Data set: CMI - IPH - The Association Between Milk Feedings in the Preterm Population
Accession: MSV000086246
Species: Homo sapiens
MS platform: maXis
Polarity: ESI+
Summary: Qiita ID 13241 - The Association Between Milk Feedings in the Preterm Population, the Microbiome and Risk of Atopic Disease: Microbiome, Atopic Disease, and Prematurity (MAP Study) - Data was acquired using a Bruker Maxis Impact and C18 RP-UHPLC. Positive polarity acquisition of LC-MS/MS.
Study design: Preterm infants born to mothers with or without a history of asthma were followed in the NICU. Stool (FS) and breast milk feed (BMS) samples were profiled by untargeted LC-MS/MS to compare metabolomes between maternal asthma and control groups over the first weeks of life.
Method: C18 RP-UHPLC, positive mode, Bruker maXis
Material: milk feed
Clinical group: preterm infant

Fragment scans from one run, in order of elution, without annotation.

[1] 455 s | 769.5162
766.5477; 16 / 767.5472; 6 / 769.5166; 1000

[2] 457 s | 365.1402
109.1022; 95 / 123.0427; 115 / 123.0826; 103 / 157.0200; 77 / 163.0775; 107 / 317.1837; 793 / 318.1850; 157 / 335.1939; 818 / 363.1826; 97 / 365.1386; 1000

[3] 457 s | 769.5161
133.0864; 6 / 307.2651; 5 / 766.5445; 20 / 767.5500; 7 / 769.5166; 1000

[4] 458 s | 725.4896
133.0873; 6 / 307.2674; 9 / 722.5201; 14 / 725.4896; 1000

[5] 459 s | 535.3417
121.0658; 73 / 407.2078; 71 / 451.2339; 54 / 495.2606; 47 / 532.3317; 105 / 532.3960; 106 / 532.8317; 87 / 533.3358; 43 / 533.3928; 44 / 535.3416; 1000

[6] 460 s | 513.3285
121.0659; 79 / 233.1938; 34 / 363.1836; 44 / 407.2077; 96 / 451.2349; 87 / 495.2619; 53 / 510.3188; 153 / 510.8194; 116 / 511.3246; 45 / 513.3276; 1000

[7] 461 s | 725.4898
123.0424; 14 / 137.0586; 12 / 209.0820; 14 / 307.2647; 26 / 335.1898; 13 / 365.1419; 15 / 699.4125; 14 / 722.5051; 25 / 723.5153; 14 / 725.4888; 1000

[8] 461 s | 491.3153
121.0667; 104 / 233.1924; 46 / 407.2089; 46 / 451.2344; 70 / 459.2852; 30 / 488.3034; 169 / 488.3723; 37 / 488.8071; 157 / 489.3105; 61 / 491.3141; 1000

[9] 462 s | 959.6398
133.0879; 9 / 147.0825; 8 / 233.1938; 11 / 277.2199; 18 / 278.2246; 10 / 955.6836; 8 / 956.6932; 9 / 959.6395; 1000

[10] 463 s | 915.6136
233.1928; 10 / 234.1958; 5 / 277.2202; 13 / 278.2224; 7 / 911.6520; 6 / 912.6508; 6 / 915.6136; 1000

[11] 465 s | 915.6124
233.1933; 7 / 277.2214; 12 / 278.2200; 6 / 911.6628; 5 / 912.6549; 6 / 915.6126; 1000

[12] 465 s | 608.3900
163.0786; 28 / 233.1912; 40 / 277.2181; 24 / 363.1826; 35 / 407.2089; 73 / 451.2391; 60 / 495.2657; 37 / 605.3815; 72 / 605.8848; 38 / 608.3886; 1000

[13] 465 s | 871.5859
234.1958; 5 / 277.2189; 9 / 278.2235; 8 / 871.5867; 1000

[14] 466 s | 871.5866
233.1923; 6 / 277.2204; 10 / 278.2231; 7 / 868.6339; 6 / 871.5859; 1000

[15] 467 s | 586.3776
121.0662; 39 / 233.1924; 43 / 363.1830; 30 / 407.2086; 65 / 451.2339; 72 / 495.2615; 54 / 583.3684; 63 / 583.8696; 44 / 584.3674; 28 / 586.3755; 1000

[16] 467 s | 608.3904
121.0656; 59 / 163.0764; 46 / 277.2217; 49 / 365.1422; 45 / 407.2072; 94 / 451.2333; 96 / 495.2661; 62 / 605.3794; 61 / 605.8885; 44 / 608.3893; 1000

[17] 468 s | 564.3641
121.0667; 65 / 165.0933; 30 / 363.1821; 36 / 407.2093; 71 / 451.2368; 64 / 495.2644; 35 / 561.3553; 66 / 561.8559; 49 / 562.3538; 36 / 564.3628; 1000

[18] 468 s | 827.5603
233.1944; 6 / 277.2215; 8 / 278.2249; 5 / 824.5926; 5 / 827.5595; 1000

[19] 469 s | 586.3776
165.0932; 44 / 209.0792; 47 / 233.1928; 49 / 407.2082; 86 / 451.2383; 63 / 495.2685; 39 / 583.3672; 70 / 583.8694; 51 / 584.3676; 50 / 586.3761; 1000

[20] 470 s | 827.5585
123.0436; 8 / 165.0909; 6 / 209.0811; 8 / 233.1878; 5 / 824.5625; 5 / 824.6150; 7 / 827.5594; 1000

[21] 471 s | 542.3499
121.0663; 52 / 233.1924; 33 / 277.2193; 34 / 407.2086; 44 / 451.2369; 62 / 495.2623; 49 / 539.3387; 55 / 539.8436; 41 / 540.3436; 26 / 542.3486; 1000

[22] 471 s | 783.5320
123.0426; 8 / 277.2167; 8 / 367.1976; 13 / 781.4822; 9 / 783.5324; 1000

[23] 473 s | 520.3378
121.0661; 85 / 233.1930; 34 / 363.1808; 35 / 407.2102; 56 / 451.2336; 46 / 495.2634; 51 / 517.3287; 82 / 517.8302; 55 / 518.3252; 29 / 520.3365; 1000

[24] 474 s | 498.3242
121.0662; 138 / 123.0421; 50 / 165.0948; 47 / 407.2094; 55 / 451.2354; 57 / 495.2618; 68 / 495.3156; 86 / 495.8165; 79 / 496.3184; 40 / 498.3215; 1000

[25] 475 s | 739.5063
123.0432; 13 / 137.0593; 6 / 209.0828; 7 / 233.1902; 6 / 283.2687; 10 / 307.2657; 17 / 736.5269; 8 / 737.4592; 5 / 737.4930; 8 / 739.5058; 1000

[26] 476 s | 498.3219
121.0662; 84 / 123.0421; 106 / 209.0824; 68 / 223.0979; 67 / 407.2054; 120 / 495.2600; 77 / 495.3125; 132 / 495.8135; 87 / 496.2627; 67 / 498.3206; 1000

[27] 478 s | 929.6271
133.0868; 8 / 175.0971; 7 / 233.1900; 8 / 234.1961; 6 / 277.2184; 21 / 278.2208; 13 / 343.1996; 12 / 367.1961; 6 / 925.6658; 7 / 929.6265; 1000

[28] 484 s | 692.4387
89.0607; 26 / 123.0421; 23 / 177.1138; 29 / 309.2819; 299 / 310.2859; 82 / 393.2158; 19 / 688.9449; 89 / 689.4435; 68 / 689.9401; 20 / 692.4370; 1000

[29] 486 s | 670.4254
123.0427; 64 / 133.0861; 48 / 195.1018; 32 / 209.0793; 38 / 309.2824; 372 / 310.2874; 71 / 666.9305; 200 / 667.4297; 133 / 667.9360; 35 / 670.4244; 1000

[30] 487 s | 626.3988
89.0608; 32 / 133.0876; 43 / 309.2809; 374 / 310.2845; 71 / 478.9956; 26 / 541.0121; 65 / 623.0375; 572 / 623.3906; 45 / 624.0384; 165 / 626.3975; 1000

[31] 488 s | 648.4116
89.0619; 54 / 123.0432; 74 / 309.2804; 347 / 310.2842; 74 / 337.1072; 183 / 365.1419; 52 / 644.9180; 256 / 645.4199; 257 / 645.9152; 73 / 648.4102; 1000

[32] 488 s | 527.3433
121.0654; 77 / 123.0426; 90 / 193.0820; 49 / 209.0811; 53 / 363.1755; 50 / 407.2068; 89 / 451.2374; 57 / 524.3551; 50 / 525.3801; 72 / 527.3412; 1000

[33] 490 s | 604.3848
83.0875; 29 / 89.0622; 57 / 133.0863; 47 / 137.0593; 37 / 237.1144; 24 / 309.2819; 423 / 310.2846; 82 / 601.3829; 73 / 601.8819; 46 / 604.3845; 1000

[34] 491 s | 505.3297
121.0638; 74 / 139.0792; 60 / 147.0825; 65 / 165.0902; 63 / 363.1811; 78 / 407.2103; 101 / 451.2343; 106 / 502.3217; 115 / 502.8232; 58 / 505.3271; 1000

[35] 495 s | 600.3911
123.0416; 77 / 137.0586; 47 / 209.0794; 55 / 295.1548; 59 / 309.2800; 104 / 337.1090; 61 / 407.2078; 63 / 451.2361; 61 / 495.2580; 54 / 600.3883; 1000

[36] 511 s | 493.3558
105.0352; 190 / 109.1023; 59 / 123.0438; 48 / 123.0806; 63 / 149.0609; 958 / 150.0653; 155 / 309.2819; 1000 / 310.2833; 250 / 311.2889; 48 / 491.3318; 85

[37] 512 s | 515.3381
123.0429; 312 / 137.0578; 197 / 181.0854; 117 / 193.0854; 128 / 195.0989; 144 / 197.0799; 123 / 209.0797; 156 / 223.0948; 130 / 255.1223; 156 / 515.3360; 1000

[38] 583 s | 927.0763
123.0426; 61 / 133.0872; 115 / 149.0969; 120 / 166.0915; 82 / 177.1142; 98 / 249.1132; 62 / 293.1405; 61 / 513.3966; 126 / 557.4255; 143 / 927.0769; 1000

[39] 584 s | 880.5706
89.0606; 537 / 133.0873; 850 / 144.0774; 599 / 149.0968; 864 / 166.0914; 580 / 177.1133; 528 / 188.1040; 477 / 293.1411; 497 / 513.3955; 1000 / 557.4224; 946

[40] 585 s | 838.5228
133.0868; 55 / 144.0780; 47 / 149.0975; 72 / 166.0913; 50 / 177.1134; 35 / 249.1141; 30 / 293.1410; 38 / 513.3975; 49 / 557.4233; 75 / 838.5201; 1000

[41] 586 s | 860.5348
89.0610; 38 / 133.0866; 85 / 144.0780; 56 / 149.0972; 78 / 166.0906; 64 / 177.1122; 43 / 188.1040; 39 / 513.3954; 70 / 557.4240; 82 / 860.5337; 1000

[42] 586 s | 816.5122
133.0865; 52 / 144.0775; 40 / 149.0975; 86 / 166.0915; 41 / 177.1130; 34 / 249.1143; 38 / 293.1400; 34 / 513.3984; 55 / 557.4232; 71 / 816.5073; 1000

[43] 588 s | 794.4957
133.0868; 50 / 144.0777; 42 / 149.0971; 77 / 166.0908; 44 / 177.1133; 33 / 249.1143; 33 / 293.1400; 41 / 513.3977; 58 / 557.4245; 65 / 794.4952; 1000

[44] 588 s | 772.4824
133.0871; 47 / 144.0775; 35 / 149.0969; 90 / 166.0909; 42 / 177.1125; 35 / 249.1133; 33 / 293.1402; 44 / 513.3963; 42 / 557.4236; 44 / 772.4816; 1000

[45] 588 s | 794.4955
133.0867; 45 / 144.0776; 37 / 149.0969; 88 / 166.0916; 36 / 177.1135; 34 / 249.1141; 33 / 293.1406; 42 / 513.3961; 43 / 557.4227; 59 / 794.4946; 1000

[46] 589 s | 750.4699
133.0867; 42 / 144.0777; 38 / 149.0972; 77 / 166.0908; 34 / 177.1130; 30 / 249.1132; 33 / 293.1404; 38 / 513.3977; 42 / 557.4233; 40 / 750.4680; 1000

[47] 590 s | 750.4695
133.0869; 36 / 144.0776; 42 / 149.0971; 88 / 166.0910; 34 / 177.1136; 32 / 249.1133; 30 / 293.1403; 41 / 513.3965; 39 / 557.4249; 39 / 750.4683; 1000

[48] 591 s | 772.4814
133.0869; 60 / 144.0773; 46 / 149.0976; 88 / 166.0908; 55 / 188.1047; 35 / 249.1141; 52 / 293.1406; 44 / 513.3978; 47 / 557.4246; 68 / 772.4818; 1000

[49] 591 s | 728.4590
133.0876; 39 / 144.0785; 37 / 149.0973; 88 / 166.0923; 30 / 177.1134; 37 / 249.1149; 41 / 293.1412; 48 / 513.4006; 35 / 557.4257; 28 / 728.4581; 1000

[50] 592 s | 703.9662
99.0455; 299 / 133.0873; 435 / 149.0979; 1000 / 166.0917; 310 / 177.1143; 283 / 249.1146; 515 / 264.2716; 565 / 293.1406; 500 / 513.3993; 388 / 557.4266; 397

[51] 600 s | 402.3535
123.0423; 131 / 136.0531; 318 / 137.0607; 1000 / 138.0673; 310 / 150.0688; 100 / 163.0759; 156 / 177.0921; 710 / 178.0968; 72 / 191.1092; 90 / 402.3536; 355

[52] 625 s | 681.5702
123.0426; 41 / 137.0582; 23 / 181.0864; 23 / 209.0784; 25 / 237.1102; 27 / 267.1232; 25 / 365.1372; 42 / 401.2305; 43 / 679.5565; 28 / 681.5686; 1000

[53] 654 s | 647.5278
123.0423; 90 / 137.0592; 55 / 181.0847; 61 / 197.0815; 51 / 237.1127; 41 / 255.1204; 71 / 255.2347; 145 / 329.1605; 51 / 645.5127; 53 / 647.5271; 1000

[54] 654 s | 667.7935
123.0422; 113 / 181.0837; 53 / 195.0997; 54 / 329.1609; 71 / 380.2479; 69 / 389.2557; 85 / 438.2872; 59 / 467.3143; 68 / 621.4265; 49 / 667.7939; 1000

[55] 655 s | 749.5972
123.0427; 23 / 181.0835; 12 / 195.0992; 17 / 209.0789; 19 / 237.1107; 12 / 255.1211; 17 / 308.2643; 12 / 329.1587; 13 / 747.5806; 14 / 749.5951; 1000

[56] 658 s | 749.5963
123.0416; 14 / 181.0854; 18 / 193.0838; 12 / 195.0993; 12 / 197.0799; 13 / 237.1124; 15 / 255.1214; 20 / 308.2672; 12 / 387.2037; 23 / 749.5969; 1000

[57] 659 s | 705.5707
123.0421; 11 / 137.0577; 10 / 209.0826; 12 / 255.1221; 14 / 307.2675; 10 / 308.2699; 10 / 329.1615; 13 / 365.1417; 13 / 703.5504; 14 / 705.5696; 1000

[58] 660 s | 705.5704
123.0429; 15 / 137.0577; 8 / 181.0843; 9 / 197.0801; 11 / 211.0956; 8 / 255.1207; 12 / 329.1578; 8 / 365.1381; 12 / 703.5510; 7 / 705.5696; 1000

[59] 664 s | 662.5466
123.0430; 41 / 181.0857; 22 / 195.0998; 16 / 197.0797; 21 / 255.1217; 14 / 329.1582; 19 / 495.2625; 21 / 659.5338; 31 / 660.5316; 18 / 662.5466; 1000

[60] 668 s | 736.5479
74.0975; 1000 / 123.0430; 153 / 137.0579; 103 / 181.0848; 156 / 195.0995; 90 / 197.0793; 91 / 209.0804; 144 / 309.2807; 164 / 310.2846; 120 / 329.1624; 82

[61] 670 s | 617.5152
123.0412; 20 / 137.0573; 15 / 181.0836; 19 / 197.0784; 21 / 337.1686; 20 / 477.9940; 18 / 540.0119; 48 / 558.0184; 18 / 614.5628; 19 / 617.5164; 1000

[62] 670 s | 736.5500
74.0978; 1000 / 123.0410; 212 / 181.0846; 129 / 197.0785; 148 / 207.1011; 98 / 209.0808; 136 / 237.1104; 120 / 255.1227; 155 / 309.2793; 214 / 310.2835; 111

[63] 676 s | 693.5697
123.0419; 32 / 181.0848; 35 / 195.1012; 28 / 197.0788; 32 / 209.0832; 25 / 211.0948; 34 / 255.1211; 23 / 329.1585; 39 / 691.5518; 26 / 693.5693; 1000

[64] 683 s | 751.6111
123.0429; 20 / 137.0578; 13 / 181.0853; 15 / 193.0851; 10 / 195.0976; 12 / 223.0950; 11 / 237.1122; 11 / 309.2809; 10 / 310.2842; 9 / 751.6111; 1000

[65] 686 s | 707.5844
123.0419; 22 / 181.0841; 20 / 195.1041; 22 / 197.0782; 23 / 237.1119; 21 / 255.1208; 26 / 365.1382; 16 / 438.2916; 19 / 705.5695; 30 / 707.5844; 1000

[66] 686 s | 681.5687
123.0427; 40 / 137.0591; 29 / 181.0853; 19 / 193.0850; 19 / 197.0799; 22 / 209.0798; 20 / 255.1247; 19 / 341.1604; 21 / 365.1379; 21 / 681.5690; 1000

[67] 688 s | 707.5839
123.0425; 16 / 181.0859; 9 / 197.0777; 9 / 209.0800; 11 / 365.1392; 12 / 380.2487; 8 / 389.2536; 8 / 705.3691; 8 / 705.5638; 10 / 707.5847; 1000

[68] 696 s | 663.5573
123.0423; 10 / 181.0836; 6 / 195.0998; 5 / 661.5428; 8 / 663.5574; 1000

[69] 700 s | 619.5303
123.0414; 22 / 181.0840; 21 / 195.0981; 20 / 197.0812; 21 / 209.0784; 18 / 264.2719; 22 / 313.1639; 18 / 540.0099; 38 / 617.5141; 25 / 619.5307; 1000

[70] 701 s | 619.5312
123.0426; 32 / 195.0990; 13 / 209.0792; 18 / 255.1224; 16 / 264.2723; 17 / 313.1620; 15 / 477.9929; 14 / 540.0095; 42 / 617.5144; 28 / 619.5295; 1000

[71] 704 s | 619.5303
123.0421; 14 / 137.0576; 6 / 181.0831; 7 / 197.0814; 6 / 264.2725; 6 / 313.1648; 6 / 329.1582; 7 / 540.0090; 9 / 617.5170; 8 / 619.5298; 1000

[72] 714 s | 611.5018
123.0422; 177 / 137.0583; 84 / 181.0826; 151 / 197.0775; 76 / 237.1114; 69 / 309.2804; 115 / 329.1579; 64 / 331.2621; 141 / 608.5289; 70 / 611.5009; 1000

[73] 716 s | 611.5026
123.0419; 352 / 137.0582; 198 / 181.0828; 161 / 193.0844; 156 / 195.0997; 153 / 197.0780; 159 / 223.0956; 159 / 237.1103; 219 / 331.2618; 176 / 611.5026; 1000

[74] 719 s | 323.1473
123.0406; 176 / 183.0605; 81 / 191.0670; 155 / 193.0852; 215 / 209.0782; 179 / 235.1268; 94 / 251.1263; 174 / 321.1306; 107 / 321.1617; 112 / 323.1461; 1000

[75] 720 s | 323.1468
183.0592; 114 / 191.0691; 121 / 193.0843; 244 / 209.0781; 133 / 235.1294; 114 / 251.0900; 103 / 251.1229; 202 / 263.1661; 171 / 321.1653; 160 / 323.1454; 1000
